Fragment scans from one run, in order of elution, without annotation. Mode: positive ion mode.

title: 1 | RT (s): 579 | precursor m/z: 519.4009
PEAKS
mz=107.0822 int=31.4; mz=216.9218 int=18.2; mz=223.0588 int=27.0; mz=256.8941 int=32.1; mz=298.3370 int=19.7; mz=330.8417 int=23.4;
mz=367.7278 int=25.5; mz=447.2923 int=32.8; mz=449.1505 int=19.0; mz=453.1581 int=21.2; mz=460.3295 int=20.4; mz=501.3710 int=13.1;
mz=506.4822 int=44.5; mz=515.9728 int=30.7; mz=517.3182 int=21.9; mz=517.3719 int=27.0; mz=517.4484 int=25.5; mz=519.3976 int=100.0
END

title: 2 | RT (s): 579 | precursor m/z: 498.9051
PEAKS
mz=80.9844 int=9.4; mz=90.9752 int=8.5; mz=144.0380 int=8.5; mz=158.9636 int=9.0; mz=175.1483 int=7.9; mz=184.8890 int=6.7;
mz=226.2507 int=6.9; mz=226.9511 int=100.0; mz=227.0088 int=12.1; mz=227.0538 int=7.7; mz=294.9361 int=16.5; mz=362.9244 int=11.3;
mz=363.9211 int=7.5; mz=364.9165 int=6.5; mz=429.1776 int=6.3; mz=430.3287 int=7.5; mz=430.9096 int=29.6; mz=431.9280 int=6.7;
mz=480.4785 int=6.9; mz=481.5043 int=6.3; mz=496.3213 int=9.4; mz=497.3711 int=6.5
END

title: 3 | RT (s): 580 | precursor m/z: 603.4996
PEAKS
mz=90.9753 int=69.0; mz=179.0015 int=69.0; mz=226.9544 int=87.9; mz=265.9649 int=50.0; mz=400.8797 int=65.5; mz=401.9483 int=48.3;
mz=430.9148 int=69.0; mz=433.3638 int=53.5; mz=456.7403 int=74.1; mz=472.9254 int=53.5; mz=529.2299 int=60.3; mz=543.2868 int=53.5;
mz=566.8654 int=60.3; mz=566.9071 int=81.1; mz=570.0082 int=50.0; mz=586.7606 int=48.3; mz=596.2722 int=72.4; mz=599.7034 int=60.3;
mz=600.8493 int=77.6; mz=600.9030 int=60.3; mz=601.4730 int=63.8; mz=601.5429 int=100.0
END

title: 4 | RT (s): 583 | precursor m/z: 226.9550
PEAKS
mz=158.9662 int=100.0; mz=182.9624 int=30.0; mz=225.1005 int=33.1; mz=226.9526 int=73.1
END

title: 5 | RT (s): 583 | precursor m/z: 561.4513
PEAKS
mz=126.8397 int=13.1; mz=145.9894 int=9.5; mz=150.1184 int=9.2; mz=226.9542 int=12.8; mz=281.2977 int=11.6; mz=282.2725 int=12.8;
mz=283.2731 int=12.2; mz=354.9046 int=11.3; mz=362.9359 int=11.6; mz=366.9204 int=10.4; mz=405.2171 int=10.1; mz=430.9209 int=12.5;
mz=437.1904 int=10.1; mz=441.8595 int=12.5; mz=473.7463 int=8.9; mz=491.3606 int=9.2; mz=531.2079 int=12.2; mz=546.5186 int=8.6;
mz=559.3868 int=24.6; mz=559.4606 int=12.2; mz=559.9019 int=13.6; mz=561.4514 int=100.0
END

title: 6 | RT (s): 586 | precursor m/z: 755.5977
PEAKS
mz=181.1277 int=10.7; mz=210.1456 int=11.4; mz=226.9419 int=11.7; mz=226.9597 int=22.1; mz=430.9359 int=11.2; mz=434.0194 int=15.1;
mz=492.2283 int=10.7; mz=580.3575 int=10.4; mz=603.4976 int=14.6; mz=635.7067 int=11.4; mz=644.7512 int=14.0; mz=695.3753 int=10.4;
mz=696.2731 int=11.4; mz=712.2343 int=10.4; mz=712.6592 int=16.1; mz=723.7267 int=10.9; mz=735.7807 int=9.9; mz=736.7690 int=14.0;
mz=752.6036 int=11.7; mz=753.5726 int=22.1; mz=753.9719 int=9.9; mz=755.6015 int=100.0
END

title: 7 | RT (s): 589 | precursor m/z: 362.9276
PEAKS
mz=78.8919 int=12.4; mz=132.0748 int=5.9; mz=157.9153 int=12.4; mz=158.9649 int=42.5; mz=179.8099 int=10.2; mz=226.9501 int=100.0;
mz=227.9591 int=19.1; mz=228.9565 int=9.1; mz=229.1463 int=4.6; mz=229.2638 int=8.1; mz=293.1657 int=14.8; mz=361.1440 int=4.3;
mz=361.3333 int=9.4
END

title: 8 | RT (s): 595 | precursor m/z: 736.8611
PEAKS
mz=122.0921 int=18.0; mz=136.0055 int=18.0; mz=158.9654 int=31.8; mz=162.9594 int=24.0; mz=186.8617 int=21.5; mz=225.9246 int=18.5;
mz=226.9526 int=100.0; mz=247.0064 int=18.0; mz=294.9366 int=20.2; mz=300.8967 int=18.5; mz=362.9273 int=41.2; mz=430.9130 int=78.1;
mz=431.9128 int=18.5; mz=498.8948 int=17.6; mz=499.2165 int=17.6; mz=566.8917 int=35.2; mz=588.4503 int=22.3; mz=698.9927 int=19.7;
mz=699.9887 int=35.2; mz=703.9776 int=18.0; mz=711.1352 int=16.3; mz=734.2807 int=22.7
END

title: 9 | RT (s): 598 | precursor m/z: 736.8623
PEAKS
mz=158.9600 int=31.4; mz=207.0816 int=51.6; mz=217.0981 int=33.9; mz=226.9458 int=100.0; mz=226.9702 int=37.1; mz=227.9559 int=33.9;
mz=263.1301 int=33.9; mz=330.2091 int=33.1; mz=362.9237 int=56.4; mz=400.8851 int=37.1; mz=430.9151 int=67.7; mz=479.2238 int=46.0;
mz=498.8987 int=39.5; mz=531.2574 int=43.6; mz=647.0841 int=39.5; mz=667.6121 int=33.1; mz=698.4922 int=39.5; mz=698.9977 int=32.3;
mz=699.4868 int=33.1; mz=700.0396 int=32.3; mz=702.8685 int=42.7; mz=718.6183 int=50.8
END

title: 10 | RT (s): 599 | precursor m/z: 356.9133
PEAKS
mz=133.9595 int=28.7; mz=151.0170 int=33.8; mz=184.0893 int=37.6; mz=220.9329 int=84.1; mz=222.9376 int=29.3; mz=230.2596 int=3.2;
mz=252.8626 int=21.0; mz=273.8560 int=15.3; mz=287.1788 int=12.7; mz=288.9232 int=100.0; mz=289.9207 int=28.0; mz=292.0358 int=21.7;
mz=303.1804 int=29.9; mz=314.0821 int=18.5; mz=334.9096 int=29.9; mz=347.0556 int=19.8; mz=355.2682 int=15.3
END

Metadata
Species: Homo sapiens
Acquired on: maXis
Preparation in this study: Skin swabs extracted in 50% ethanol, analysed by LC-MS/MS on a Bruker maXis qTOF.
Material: facial skin swab
Time: day 5
Title: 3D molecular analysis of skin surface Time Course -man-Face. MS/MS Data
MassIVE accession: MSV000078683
